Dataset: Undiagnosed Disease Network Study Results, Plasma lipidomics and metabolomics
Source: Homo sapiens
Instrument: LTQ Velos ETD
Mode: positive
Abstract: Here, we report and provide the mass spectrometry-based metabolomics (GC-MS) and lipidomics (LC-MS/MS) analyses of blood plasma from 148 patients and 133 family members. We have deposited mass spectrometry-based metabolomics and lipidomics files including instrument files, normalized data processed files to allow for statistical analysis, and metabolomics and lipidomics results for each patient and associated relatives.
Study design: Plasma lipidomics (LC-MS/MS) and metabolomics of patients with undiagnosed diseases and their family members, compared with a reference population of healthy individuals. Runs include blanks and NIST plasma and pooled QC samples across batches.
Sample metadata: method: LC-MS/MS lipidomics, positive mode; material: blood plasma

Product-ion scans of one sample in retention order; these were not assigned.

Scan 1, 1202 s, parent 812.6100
# mass,RelativeIntensity
184.0780,100
185.0326,19
186.0436,2
523.4990,1
628.5442,1
751.6292,2
752.6128,18
753.5700,10
769.4557,1
812.6123,5

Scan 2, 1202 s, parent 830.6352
# mass,RelativeIntensity
110.9923,6
114.1493,5
146.9812,31
184.0731,100
185.0765,11
264.1476,6
285.8449,7
319.0358,5
438.4594,6
445.2689,8
588.0452,6
625.5215,8
646.5496,12
647.5640,81
655.8908,6
771.5578,22

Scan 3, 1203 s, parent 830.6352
# mass,RelativeIntensity
184.1058,2
395.3775,1
502.5024,2
504.5092,4
526.3868,1
531.4706,1
550.4830,1
647.5237,11
689.2562,4
707.5832,2
770.6826,5
771.6287,100
772.6744,33
790.6211,7
791.7282,3
794.7773,8
795.7378,3
810.7180,1
812.5683,3
813.5613,2

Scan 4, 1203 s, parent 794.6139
# mass,RelativeIntensity
184.0800,54
611.5135,16
734.8752,5
735.5361,100
736.4743,3
794.6028,4

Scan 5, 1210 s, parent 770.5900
# mass,RelativeIntensity
184.0558,100
185.0438,21
186.0434,7
502.3221,2
503.3563,3
504.3318,2
629.6229,2
770.5937,6

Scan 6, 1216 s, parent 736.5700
# mass,RelativeIntensity
124.9997,3
184.0731,100
185.0767,25
186.0774,10

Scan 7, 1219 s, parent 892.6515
# mass,RelativeIntensity
490.4667,3
550.4878,1
554.4139,1
756.7350,1
760.6617,19
761.6496,99
762.5737,1
772.6479,1
832.6176,3
833.5959,9
834.6551,100
857.0807,2
874.6249,6
875.7659,4

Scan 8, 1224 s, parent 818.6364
# mass,RelativeIntensity
184.1795,11
455.3396,1
478.3723,3
479.3125,1
504.7440,2
505.5281,2
506.4400,2
553.4630,1
580.5967,1
676.1092,3
677.3826,6
690.2670,8
691.1742,2
759.6481,21
760.6359,100
761.3230,1
783.6237,2
789.1779,1
800.7488,2

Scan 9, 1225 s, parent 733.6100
# mass,RelativeIntensity
124.9989,2
184.0730,100
185.0766,27
186.0773,10

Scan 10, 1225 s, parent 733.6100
# mass,RelativeIntensity
184.0867,100
185.0687,28
186.0421,13
609.5778,2
715.6473,17

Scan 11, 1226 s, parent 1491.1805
# mass,RelativeIntensity
713.6840,2
731.6718,50
745.6948,3
760.6556,69
774.6598,9
863.7947,2
884.6290,1
914.7933,1
943.7153,100

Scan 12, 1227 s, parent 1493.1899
# mass,RelativeIntensity
713.7500,2
714.7434,2
731.6952,31
732.7158,49
733.7134,23
745.8762,2
746.8924,2
747.8542,1
760.7104,39
761.7233,69
762.7083,41
774.8345,4
775.7709,8
776.7538,4
817.7842,1
864.7938,2
914.9033,1
915.9562,2
942.2328,1
943.8574,46
944.8025,100
945.7814,67
1433.7714,2
1434.4336,1

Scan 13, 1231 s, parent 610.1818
# mass,RelativeIntensity
147.0655,3
149.0448,14
167.0551,2
221.0843,30
225.0428,2
239.0946,10
266.9990,9
281.0508,18
285.0092,23
299.0614,14
326.9652,2
339.0380,1
341.0177,1
344.9762,4
355.0697,100
373.0800,1
400.9843,15
415.0362,10
418.9951,5
489.0549,2

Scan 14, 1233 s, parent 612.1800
# mass,RelativeIntensity
147.0654,5
149.0447,26
151.0417,5
221.0840,43
222.0842,12
223.0806,17
239.0946,14
240.0955,5
266.9985,11
267.9989,6
268.9959,8
281.0504,19
282.0507,10
283.0479,18
285.0091,31
286.0093,13
287.0062,22
299.0616,15
300.0619,6
301.0584,12
355.0695,66
356.0701,45
357.0672,100
400.9837,8
401.9857,7
402.9819,18
417.0342,12
420.9928,7

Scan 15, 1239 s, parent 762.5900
# mass,RelativeIntensity
184.0902,100
185.1048,27
186.0862,11

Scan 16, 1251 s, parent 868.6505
# mass,RelativeIntensity
265.9846,3
464.3434,3
479.4570,1
502.4700,26
504.5809,4
506.5068,11
525.0929,1
584.4628,12
588.4557,1
603.6694,2
678.2310,1
726.5467,1
808.6546,32
809.6709,22
810.6987,100
813.2681,1
819.9326,1
833.7634,2
834.8361,2
839.4810,1
850.7924,4

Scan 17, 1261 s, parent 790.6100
# mass,RelativeIntensity
124.9995,3
127.0034,1
184.0730,100
185.0767,40
186.0774,40
187.0808,8
188.0820,1

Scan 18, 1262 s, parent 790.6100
# mass,RelativeIntensity
184.0595,100
185.0528,43
186.0427,38
187.0451,7
188.0449,1
505.3004,1
526.4630,1
527.3845,2
649.6153,5
731.6420,1
747.6014,7

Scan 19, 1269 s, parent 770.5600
# mass,RelativeIntensity
95.0854,3
103.9228,1
109.9528,1
125.0000,3
131.9183,2
146.9814,15
147.1170,1
178.9947,1
184.0730,100
185.0777,3
201.0941,1
331.2894,2
341.3033,7
342.3079,9
343.3118,7
345.9857,1
351.1559,1
484.5234,1
535.6897,1
565.5170,7
587.4999,11
602.9429,1
628.5385,2
629.5405,21
655.9143,2
711.4962,3

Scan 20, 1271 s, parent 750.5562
# mass,RelativeIntensity
184.1020,72
185.0280,13
186.0572,3
364.3456,19
387.2878,7
390.3651,7
392.4127,5
510.4826,1
603.6398,5
604.6780,3
609.6420,2
625.5922,100
626.5911,88
651.6281,3
663.6031,5
706.6776,4
707.5903,6
731.6537,1
732.6523,7

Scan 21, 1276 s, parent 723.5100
# mass,RelativeIntensity
184.1336,5
185.1533,2
186.1636,3
363.2859,1
437.2337,1
449.3812,1
461.2699,2
463.9047,1
523.3367,2
577.6664,2
593.3558,3
598.6187,5
599.5403,19
603.5817,9
608.6107,1
625.5701,100
626.7697,1
649.4120,1
661.5076,1
662.5336,2
663.5494,11
664.5173,28
665.4088,2
679.4523,2
680.6926,2
704.8303,2
705.6484,14
706.5345,7

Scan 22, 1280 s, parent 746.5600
# mass,RelativeIntensity
184.0887,100
185.0588,13
186.1568,2
504.4712,1
505.4703,2
603.6329,11
604.6936,18
605.6315,94
727.7436,3
728.7851,9

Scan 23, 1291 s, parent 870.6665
# mass,RelativeIntensity
184.1706,2
311.2307,1
369.1731,1
462.4833,1
490.4338,7
491.4781,2
506.4315,1
528.4172,1
563.5553,1
586.3986,2
687.6513,2
727.7744,2
742.8018,1
751.7496,2
810.6398,2
811.7393,11
812.6895,100
834.6688,2
835.8039,2
839.0981,1
852.8599,2

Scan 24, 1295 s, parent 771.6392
# mass,RelativeIntensity
184.0768,100
185.0090,3
504.3655,1
630.5394,2
710.6041,2
711.5604,16
712.5289,6
753.6399,13

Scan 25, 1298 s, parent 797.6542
# mass,RelativeIntensity
184.0341,100
185.0209,5
186.0706,2
527.4370,1
528.4052,1
613.5313,2
614.6262,1
656.6281,1
737.4921,25
738.5374,15
739.1589,1
755.5984,3
779.6597,15

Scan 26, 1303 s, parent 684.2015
# mass,RelativeIntensity
147.0657,8
149.0449,34
167.0553,5
207.0323,8
209.0115,2
221.0845,48
223.0636,7
225.0430,32
239.0948,15
266.9991,9
281.0510,20
285.0095,24
295.1028,2
299.0616,15
324.9866,3
341.0179,100
342.0185,6
355.0700,63
356.0706,4
359.0282,83
360.0283,5
400.9848,17
415.0365,3
418.9956,6
429.0887,30
430.0892,2
475.0033,7
489.0557,2

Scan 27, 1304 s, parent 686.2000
# mass,RelativeIntensity
147.0654,13
149.0447,58
221.0842,74
222.0840,19
223.0795,22
225.0428,47
226.0422,12
227.0387,13
239.0946,23
281.0508,21
283.0480,14
285.0088,24
287.0059,15
299.0610,15
341.0173,97
342.0176,58
343.0154,100
355.0695,62
356.0701,38
357.0675,72
359.0279,83
360.0283,48
361.0255,85
402.9823,21
429.0873,26
430.0883,19
431.0862,59
477.0014,12

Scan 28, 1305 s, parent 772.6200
# mass,RelativeIntensity
184.0297,100
185.0224,10
185.9933,2
198.0602,5
502.3298,2
503.3250,3
504.4031,1
508.3987,1
629.5277,1
630.5770,8
631.5727,14
772.6205,3

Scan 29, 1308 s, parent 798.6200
# mass,RelativeIntensity
184.0595,100
185.0378,15
186.0793,2
511.5164,1

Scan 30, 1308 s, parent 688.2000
# mass,RelativeIntensity
149.0447,47
151.0412,18
221.0838,39
222.0846,17
223.0796,28
225.0431,23
227.0386,23
283.0477,18
287.0056,17
341.0172,36
342.0172,32
343.0152,100
344.0153,39
345.0141,32
355.0694,20
356.0699,23
357.0670,63
358.0673,24
359.0378,26
359.0585,27
360.0288,25
361.0260,74
362.0260,34
363.0229,41
402.9805,16
431.0860,34
432.0873,16
433.0827,28

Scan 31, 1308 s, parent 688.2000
# mass,RelativeIntensity
221.1754,3
223.1220,2
297.1833,2
341.0674,4
342.0124,4
343.1276,14
344.0669,7
345.0496,6
355.0676,5
356.1789,6
357.1122,18
358.0931,7
359.1006,8
362.1079,1
363.0615,1
429.1236,13
430.1418,27
431.1557,100
432.1293,55
433.0935,80
447.2130,2
448.2026,2
449.2305,3
653.7866,2
655.3143,3
669.8546,2
670.6996,4
671.4944,4

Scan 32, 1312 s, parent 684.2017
# mass,RelativeIntensity
147.0654,8
149.0447,37
167.0549,5
207.0322,8
209.0121,2
221.0842,47
223.0632,8
225.0426,31
239.0946,16
266.2836,6
266.9986,9
281.0505,20
285.0091,23
295.1029,2
299.0608,15
324.9858,4
326.9650,1
341.0174,100
342.9979,2
344.9734,2
355.0695,67
359.0278,90
400.9842,17
415.0368,3
418.9939,6
429.0879,29
475.0024,6
489.0501,3

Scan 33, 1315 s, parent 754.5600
# mass,RelativeIntensity
184.0074,1
295.3256,2
361.3204,14
362.2600,24
363.2640,16
392.3057,66
393.3176,100
394.3042,50
613.6155,2
695.6240,2
735.6484,9
736.6071,43
754.5586,4

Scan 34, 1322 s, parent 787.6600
# mass,RelativeIntensity
184.0694,100
185.1053,21
186.1924,6
726.6652,1
768.8401,6
769.8215,12

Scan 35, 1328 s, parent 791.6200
# mass,RelativeIntensity
124.9996,4
184.0730,100
185.0766,29
186.0774,18
187.0807,1

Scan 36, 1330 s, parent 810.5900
# mass,RelativeIntensity
146.9817,71
184.0731,8
467.2530,4
469.2685,1
506.3593,1
526.3285,1
605.5497,39
626.5740,2
627.5311,100
750.5701,2
751.5236,70
810.5981,49

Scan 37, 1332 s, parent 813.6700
# mass,RelativeIntensity
184.1339,100
185.0778,17
186.0694,2
629.6769,2
752.6255,3
753.6492,20
754.6454,5
794.7642,21
795.7812,8

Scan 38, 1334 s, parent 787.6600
# mass,RelativeIntensity
184.0515,100
185.0266,24
186.1305,9
769.1167,4
769.7934,21

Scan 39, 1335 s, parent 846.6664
# mass,RelativeIntensity
184.0532,3
506.4266,2
530.2651,4
531.5072,6
546.1468,1
629.7148,2
661.6924,1
663.6567,5
703.8148,4
704.7000,2
705.5490,3
786.6439,3
787.5942,81
788.6165,100
807.6462,12
808.6548,4
810.6860,2
811.6251,2
816.4362,32
817.1373,6
818.1971,2
828.4761,5
829.5112,5
833.6210,1
834.8632,2
835.8778,2
837.4675,5
838.4024,4

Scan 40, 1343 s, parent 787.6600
# mass,RelativeIntensity
184.0550,100
185.0768,19
186.0650,6
663.7124,1
768.7637,8
769.8007,14

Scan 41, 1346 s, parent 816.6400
# mass,RelativeIntensity
184.0802,100
185.0696,25
186.0291,8
369.2772,2
503.3435,1
685.5645,1
693.6686,2
757.7174,1
773.5424,12
798.8457,1
807.7065,1

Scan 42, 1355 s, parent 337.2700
# mass,RelativeIntensity
93.0960,10
95.1111,23
97.1243,10
107.1031,9
109.1001,22
119.1546,6
121.0783,17
123.1657,19
133.1331,12
135.1390,17
137.1701,12
147.1250,14
149.1420,24
151.1558,10
161.2094,19
163.1723,15
165.2169,13
175.1702,18
177.1858,9
179.1024,6
189.1633,14
207.2601,7
245.2512,71
249.1886,7
263.2641,100
277.2081,7
301.3627,7
319.2705,57

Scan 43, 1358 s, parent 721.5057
# mass,RelativeIntensity
184.0619,35
283.2162,13
319.2266,16
337.3346,16
465.4233,40
491.4078,16
533.1939,17
549.4471,18
563.2997,14
580.6565,20
591.3228,47
597.5759,48
605.4347,14
607.4186,21
633.3085,22
657.5771,36
658.5095,64
661.5003,97
663.5682,30
665.6086,13
685.4502,37
686.5482,14
691.4733,13
694.6999,29
702.8487,29
703.5911,100
704.5414,40
712.4438,14

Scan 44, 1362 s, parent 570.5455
# mass,RelativeIntensity
123.1401,9
135.1800,18
137.1370,10
149.1656,11
207.2479,9
225.2402,100
299.2993,94
328.3977,38
553.5742,10

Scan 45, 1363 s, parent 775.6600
# mass,RelativeIntensity
184.0816,100
184.9958,19
186.0230,4
756.6696,15
757.6570,9

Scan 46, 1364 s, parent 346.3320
# mass,RelativeIntensity
79.0977,3
83.0983,5
95.0626,8
96.1281,5
98.1210,5
99.1017,5
100.1113,4
107.0973,4
109.1056,5
110.0910,4
121.0814,19
122.0973,4
123.1252,3
125.0900,3
135.0828,23
136.0966,5
139.1374,3
149.1463,12
150.1709,4
153.1536,3
163.1913,6
184.2280,3
198.2166,3
254.2664,52
271.2952,11
272.2913,100
290.3501,5
328.3000,6

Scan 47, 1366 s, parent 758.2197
# mass,RelativeIntensity
147.0655,14
149.0448,61
167.0551,8
184.0732,24
207.0322,8
209.0114,2
221.0843,49
223.0636,4
225.0428,30
239.0946,18
266.9986,5
281.0507,100
285.0091,13
295.1030,4
299.0613,80
324.9854,2
326.9653,9
341.0176,68
344.9762,16
355.0696,49
359.0280,57
400.9844,5
415.0362,60
418.9944,1
429.0882,17
460.9520,2
475.0037,7
503.1077,4

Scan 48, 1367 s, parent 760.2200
# mass,RelativeIntensity
147.0655,24
149.0447,100
184.0731,96
221.0841,57
222.0842,16
225.0429,37
239.0945,20
281.0506,98
282.0510,40
283.0480,44
285.0088,15
299.0613,75
300.0614,31
301.0584,30
341.0175,57
342.0180,30
343.0153,43
344.9754,16
346.9729,13
355.0697,35
356.0695,16
357.0675,25
359.0279,49
360.0281,24
361.0258,36
415.0364,31
416.0364,25
417.0344,44

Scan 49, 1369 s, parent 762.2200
# mass,RelativeIntensity
146.9817,16
147.0655,9
149.0447,34
151.0415,11
184.0731,87
185.0761,8
221.0844,16
222.0845,8
223.0802,12
225.0432,11
281.0507,26
282.0510,16
283.0480,30
294.3147,17
299.0615,18
300.0615,12
301.0583,24
341.0162,10
342.0182,10
343.0153,22
357.0669,16
359.0299,10
361.0262,23
362.0269,8
417.0339,18
418.0330,10
419.0318,10
638.5835,100

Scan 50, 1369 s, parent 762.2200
# mass,RelativeIntensity
184.1043,7
221.1678,2
281.0607,14
282.0436,12
283.0703,24
284.0621,8
285.0896,6
298.9717,4
300.0836,2
301.1287,4
341.0986,2
343.1100,4
344.1722,2
355.0793,2
357.0936,5
418.0854,2
429.1746,4
430.1364,3
431.1248,15
432.1480,9
433.1105,11
503.1268,4
504.3281,9
505.1471,26
506.1711,17
507.1480,32
638.6616,100
745.0301,7

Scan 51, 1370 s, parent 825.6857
# mass,RelativeIntensity
184.0374,100
184.9847,2
641.7517,1
642.5900,2
764.6644,3
765.6313,20
766.6047,60
795.5131,3
796.4240,4
807.7220,25
